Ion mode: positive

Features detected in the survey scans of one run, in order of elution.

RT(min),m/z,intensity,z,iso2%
0.08,102.008,4.1e0,-,-
0.08,304.897,3.0e0,-,-
0.09,186.959,2.8e1,-,-
0.09,184.993,5.1e0,-,-
0.11,145.941,2.9e1,-,-
0.11,101.967,5.1e0,-,-
0.11,131.971,5.1e0,-,-
0.13,146.947,7.1e0,-,-
0.14,241.890,1.1e1,-,-
0.14,102.026,3.0e0,-,-
0.14,187.960,5.1e0,-,-
0.15,297.086,7.1e0,-,-
0.17,149.958,7.1e0,-,-
0.17,107.954,7.1e0,-,-
0.19,184.990,7.1e0,-,-
0.19,111.970,6.6e0,-,-
0.19,146.943,5.1e0,-,-
0.21,139.970,1.4e1,-,-
0.22,195.918,4.1e0,-,-
0.22,129.042,3.0e0,-,-
0.24,143.959,2.1e1,-,-
0.24,135.944,1.1e1,-,-
0.25,149.952,5.1e0,-,-
0.25,143.042,2.0e0,-,-
0.26,208.935,2.0e0,-,-
0.27,111.029,6.1e0,-,-
0.28,191.945,2.0e0,-,-
0.29,186.963,3.3e1,-,-
0.30,114.970,1.4e1,-,-
0.30,106.996,3.0e0,-,-
0.31,130.008,3.0e0,-,-
0.32,142.964,1.4e1,-,-
0.32,408.791,8.1e0,-,-
0.33,124.964,4.1e0,-,-
0.36,117.937,2.0e1,-,-
0.36,241.890,1.1e1,-,-
0.39,101.966,4.8e0,-,-
0.40,241.887,1.0e1,-,-
0.40,140.958,7.1e0,-,-
0.42,128.035,4.1e0,-,-
0.42,105.963,2.0e0,-,-
0.43,143.961,2.6e1,-,-
0.43,102.016,6.1e0,-,-
0.44,102.091,1.1e1,-,-
0.44,281.057,5.1e0,-,-
0.46,149.950,6.2e0,-,-
0.47,145.930,1.8e1,-,-
0.48,258.889,1.4e1,-,-
0.49,143.965,1.9e1,-,-
0.49,142.962,1.2e1,-,-
0.49,179.076,2.0e0,-,-
0.51,263.856,5.8e0,-,-
0.51,105.955,2.0e0,-,-
0.53,107.951,6.1e0,-,-
0.53,138.974,2.0e0,-,-
0.55,139.025,5.1e0,-,-
0.56,163.946,7.1e0,-,-
0.56,118.941,6.1e0,-,-
0.57,258.877,7.1e0,-,-
0.57,131.963,3.0e0,-,-
0.58,241.884,9.1e0,-,-
0.58,100.934,6.5e0,-,-
0.58,111.968,5.1e0,-,-
0.58,297.084,3.0e0,-,-
0.58,163.941,4.1e0,-,-
0.59,142.968,1.3e1,-,-
0.59,141.895,2.0e0,-,-
0.60,145.933,2.3e1,-,-
0.61,185.989,6.5e0,-,-
0.62,102.093,8.1e0,-,-
0.62,236.945,7.1e0,-,-
0.64,128.952,2.8e1,-,-
0.64,115.964,5.1e0,-,-
0.70,327.899,2.8e1,-,-
0.70,496.914,2.3e1,-,-
0.70,610.895,2.2e1,-,-
0.70,110.266,2.2e1,-,-
0.70,130.020,2.2e1,-,-
0.70,584.891,1.7e1,-,-
0.70,101.027,1.1e1,-,-
0.70,153.951,8.1e0,-,-
0.71,215.916,3.4e1,-,-
0.71,170.071,3.1e1,-,-
0.71,701.806,2.9e1,-,-
0.71,452.903,2.8e1,-,-
0.71,105.005,2.4e1,-,-
0.71,755.847,2.3e1,-,-
0.71,115.991,1.8e1,-,-
0.71,713.790,1.6e1,-,-
0.71,185.957,1.5e1,-,-
0.71,105.966,1.1e1,-,-
0.71,899.783,1.0e1,-,-
0.71,147.052,9.1e0,-,-
0.72,557.862,2.5e1,-,-
0.72,117.947,2.4e1,-,-
0.73,152.039,2.6e1,-,-
0.73,222.918,1.8e1,-,-
0.79,1335.384,3.5e1,-,-
0.80,916.597,2.5e1,-,-
0.84,329.007,2.4e1,-,-
0.85,120.067,3.2e1,-,-
0.87,118.089,3.5e1,-,-
0.87,203.056,2.7e1,-,-
0.88,564.224,2.0e1,-,-
0.88,202.958,1.7e1,-,-
0.90,114.973,1.5e1,-,-
0.92,161.095,2.6e1,-,-
0.94,360.153,3.5e1,-,-
0.94,109.031,2.8e1,-,-
0.94,515.134,1.9e1,-,-
0.95,542.135,3.6e1,-,-
0.95,134.045,2.8e1,-,-
0.95,219.099,2.8e1,-,-
0.95,115.040,2.6e1,-,-
0.96,485.125,2.9e1,-,-
0.96,370.084,2.3e1,-,-
0.96,777.130,2.3e1,-,-
0.96,189.038,2.1e1,-,-
0.97,673.189,3.2e1,-,-
0.98,912.039,1.0e1,-,-
0.99,405.961,6.2e0,-,-
1.00,143.035,9.1e0,-,-
1.01,460.204,3.3e1,-,-
1.01,134.050,2.4e1,-,-
1.01,463.073,2.1e1,-,-
1.01,230.998,1.3e1,-,-
1.02,321.958,1.9e1,-,-
1.03,229.970,1.5e1,-,-
1.04,286.934,1.4e1,-,-
1.05,495.031,2.3e1,-,-
1.05,277.043,1.8e1,-,-
1.07,147.080,1.4e1,-,-
1.08,128.951,1.7e1,-,-
1.10,361.985,8.2e0,-,-
1.10,111.039,5.1e0,-,-
1.11,231.985,1.8e1,-,-
1.11,143.040,8.1e0,-,-
1.12,205.953,2.8e1,-,-
1.12,185.010,2.7e1,-,-
1.12,261.046,1.5e1,-,-
1.12,138.056,1.2e1,-,-
1.12,421.883,3.0e0,-,-
1.13,143.959,1.2e1,-,-
1.14,305.998,9.4e0,-,-
1.15,129.023,8.1e0,-,-
1.17,145.049,7.1e0,-,-
1.18,495.012,7.1e0,-,-
1.18,116.073,6.2e0,-,-
1.18,205.946,5.1e0,-,-
1.18,158.007,5.1e0,-,-
1.18,111.030,4.1e0,-,-
1.18,141.012,4.1e0,-,-
1.20,109.033,3.0e0,-,-
1.20,149.043,3.0e0,-,-
1.21,113.964,2.4e1,-,-
1.21,186.968,8.1e0,-,-
1.21,156.966,5.9e0,-,-
1.22,148.066,1.9e1,-,-
1.23,143.965,1.4e1,-,-
1.23,115.967,5.1e0,-,-
1.23,107.949,3.0e0,-,-
1.24,275.994,1.9e1,-,-
1.24,383.086,8.5e0,-,-
1.25,285.865,4.1e0,-,-
1.26,152.059,2.5e1,-,-
1.26,189.043,1.1e1,-,-
1.27,202.956,7.1e0,-,-
1.27,153.950,5.1e0,-,-
1.27,545.093,4.1e0,-,-
1.27,172.006,3.0e0,-,-
1.28,102.088,5.5e0,-,-
1.28,435.025,4.1e0,-,-
1.29,101.031,1.2e1,-,-
1.29,172.987,2.0e0,-,-
1.30,261.068,1.3e1,-,-
1.30,129.020,1.2e1,-,-
1.30,406.993,8.1e0,-,-
1.31,109.027,6.1e0,-,-
1.32,131.929,3.0e0,-,-
1.33,133.062,1.6e1,-,-
1.34,447.883,2.0e0,-,-
1.34,602.853,3.0e0,-,-
1.35,123.005,9.1e0,-,-
1.36,143.958,1.4e1,-,-
1.36,141.015,1.2e1,-,-
1.37,128.955,2.6e1,-,-
1.37,130.971,2.1e1,-,-
1.38,247.047,7.1e0,-,-
1.38,445.031,2.0e0,-,-
1.39,322.097,2.1e1,-,-
1.40,340.990,2.0e0,-,-
1.40,486.908,2.0e0,-,-
1.40,314.978,6.1e0,-,-
1.41,269.969,1.6e1,-,-
1.41,104.052,1.5e1,-,-
1.41,431.982,9.1e0,-,-
1.42,128.950,2.3e1,-,-
1.42,152.062,9.1e0,-,-
1.42,142.961,8.1e0,-,-
1.42,135.940,5.1e0,-,-
